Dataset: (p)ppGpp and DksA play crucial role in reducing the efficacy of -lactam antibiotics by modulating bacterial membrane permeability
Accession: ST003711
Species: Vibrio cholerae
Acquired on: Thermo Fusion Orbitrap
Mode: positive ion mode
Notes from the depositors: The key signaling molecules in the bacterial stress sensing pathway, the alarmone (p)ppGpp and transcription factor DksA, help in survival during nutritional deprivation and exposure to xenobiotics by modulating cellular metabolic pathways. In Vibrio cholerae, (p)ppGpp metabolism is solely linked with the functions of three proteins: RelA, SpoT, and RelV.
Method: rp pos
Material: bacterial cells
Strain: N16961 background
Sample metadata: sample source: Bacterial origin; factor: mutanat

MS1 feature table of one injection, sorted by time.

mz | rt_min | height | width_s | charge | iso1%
203.1431 | 4.32 | 4.3e3 | 12 | - | -
638.6344 | 4.35 | 2.2e4 | 9 | - | -
641.6429 | 4.35 | 1.9e4 | 12 | - | -
455.6204 | 4.35 | 1.8e4 | 7 | - | -
620.6482 | 4.35 | 1.8e4 | 7 | - | -
636.1295 | 4.35 | 1.3e4 | 7 | - | -
639.1370 | 4.35 | 8.3e3 | 9 | - | -
357.2497 | 4.35 | 7.9e3 | 7 | - | -
173.0793 | 4.35 | 5.2e3 | 14 | - | -
215.1390 | 4.38 | 1.6e4 | 16 | - | -
120.9806 | 4.38 | 1.1e4 | 12 | - | -
183.1014 | 4.38 | 9.0e3 | 19 | - | -
192.1383 | 4.38 | 7.2e3 | 21 | - | -
191.1794 | 4.38 | 4.6e3 | 11 | - | -
673.1633 | 4.41 | 2.0e4 | 11 | - | -
737.3200 | 4.41 | 1.7e4 | 9 | - | -
376.6461 | 4.41 | 1.3e4 | 11 | - | -
237.1842 | 4.41 | 4.5e3 | 23 | - | -
165.0910 | 4.44 | 2.5e4 | 14 | - | -
597.1796 | 4.44 | 5.3e3 | 14 | - | -
159.9692 | 4.44 | 5.0e3 | 20 | - | -
236.2091 | 4.44 | 4.0e3 | 32 | - | -
586.1885 | 4.47 | 2.3e4 | 12 | - | -
586.6900 | 4.47 | 6.9e3 | 27 | - | -
598.1670 | 4.47 | 5.7e3 | 9 | - | -
190.0710 | 4.47 | 5.1e3 | 19 | - | -
116.0166 | 4.47 | 4.9e3 | 37 | - | -
103.9782 | 4.47 | 4.4e3 | 25 | - | -
100.0758 | 4.50 | 1.5e4 | 12 | - | -
525.6356 | 4.50 | 1.4e4 | 5 | - | -
373.2083 | 4.50 | 1.3e4 | 7 | - | -
403.2302 | 4.53 | 1.9e4 | 7 | - | -
144.0656 | 4.53 | 1.5e4 | 356 | - | -
384.7345 | 4.53 | 1.4e4 | 7 | - | -
384.5651 | 4.53 | 9.4e3 | 12 | - | -
72.0445 | 4.53 | 7.0e3 | 124 | - | -
357.0671 | 4.53 | 4.3e3 | 21 | - | -
178.0355 | 4.53 | 3.0e3 | 14 | - | -
768.1226 | 4.56 | 3.6e4 | 16 | 1 | 31
298.1147 | 4.56 | 2.0e4 | 7 | - | -
212.0530 | 4.56 | 1.4e4 | 18 | - | -
286.1763 | 4.56 | 1.2e4 | 7 | - | -
790.1045 | 4.56 | 8.1e3 | 11 | - | -
321.3194 | 4.56 | 4.8e3 | 19 | - | -
138.0550 | 4.56 | 4.3e3 | 12 | - | -
177.9924 | 4.56 | 4.0e3 | 18 | - | -
404.6823 | 4.59 | 2.4e4 | 7 | - | -
411.0208 | 4.59 | 8.3e3 | 18 | - | -
91.0391 | 4.59 | 5.7e3 | 12 | - | -
163.0390 | 4.59 | 4.6e3 | 21 | - | -
201.1122 | 4.59 | 3.4e3 | 19 | - | -
299.2945 | 4.59 | 3.4e3 | 21 | - | -
318.2024 | 4.62 | 2.1e4 | 7 | - | -
141.0910 | 4.62 | 1.3e4 | 21 | - | -
362.1923 | 4.62 | 1.1e4 | 7 | - | -
205.0119 | 4.62 | 4.5e3 | 50 | - | -
442.0951 | 4.65 | 2.1e4 | 7 | - | -
195.1226 | 4.65 | 6.4e3 | 20 | - | -
229.1799 | 4.65 | 4.7e3 | 60 | - | -
213.2213 | 4.65 | 4.4e3 | 43 | - | -
298.0862 | 4.65 | 4.3e3 | 14 | - | -
173.0288 | 4.65 | 3.7e3 | 16 | - | -
306.2429 | 4.65 | 3.6e3 | 23 | - | -
252.1888 | 4.65 | 3.3e3 | 14 | - | -
748.2533 | 4.68 | 1.6e4 | 7 | - | -
237.1825 | 4.68 | 5.4e3 | 12 | - | -
287.0739 | 4.68 | 5.2e3 | 7 | - | -
122.0683 | 4.68 | 4.8e3 | 37 | - | -
117.1023 | 4.68 | 4.2e3 | 21 | - | -
243.1830 | 4.71 | 3.2e4 | 5 | - | -
246.1449 | 4.71 | 1.1e4 | 9 | - | -
332.2796 | 4.71 | 6.6e3 | 110 | - | -
195.1380 | 4.71 | 6.4e3 | 308 | - | -
203.1278 | 4.71 | 5.8e3 | 41 | - | -
125.1326 | 4.71 | 5.6e3 | 41 | - | -
282.2793 | 4.71 | 4.6e3 | 20 | - | -
213.1486 | 4.71 | 4.5e3 | 20 | - | -
469.0992 | 4.74 | 5.4e3 | 19 | - | -
255.1955 | 4.74 | 4.2e3 | 14 | - | -
123.0033 | 4.74 | 3.9e3 | 11 | - | -
141.0659 | 4.74 | 3.8e3 | 11 | - | -
548.0904 | 4.77 | 1.9e4 | 11 | 2 | 67
372.1058 | 4.77 | 1.8e4 | 50 | - | -
283.1265 | 4.77 | 1.1e4 | 12 | - | -
563.5549 | 4.77 | 1.1e4 | 14 | - | -
165.0910 | 4.80 | 2.2e4 | 32 | - | -
181.9872 | 4.80 | 1.2e4 | 245 | - | -
183.1015 | 4.80 | 8.5e3 | 18 | - | -
203.0162 | 4.80 | 8.0e3 | 227 | - | -
394.3471 | 4.80 | 5.8e3 | 167 | - | -
181.0020 | 4.80 | 4.0e3 | 53 | - | -
203.1432 | 4.80 | 3.4e3 | 16 | - | -
260.1605 | 4.83 | 3.2e4 | 7 | - | -
278.1347 | 4.83 | 7.3e3 | 16 | - | -
137.0597 | 4.83 | 6.6e3 | 55 | - | -
136.0757 | 4.83 | 6.4e3 | 46 | - | -
104.0707 | 4.83 | 5.5e3 | 21 | - | -
222.1489 | 4.83 | 4.7e3 | 12 | - | -
280.0969 | 4.83 | 4.7e3 | 9 | - | -
215.0663 | 4.86 | 3.3e4 | 18 | - | -
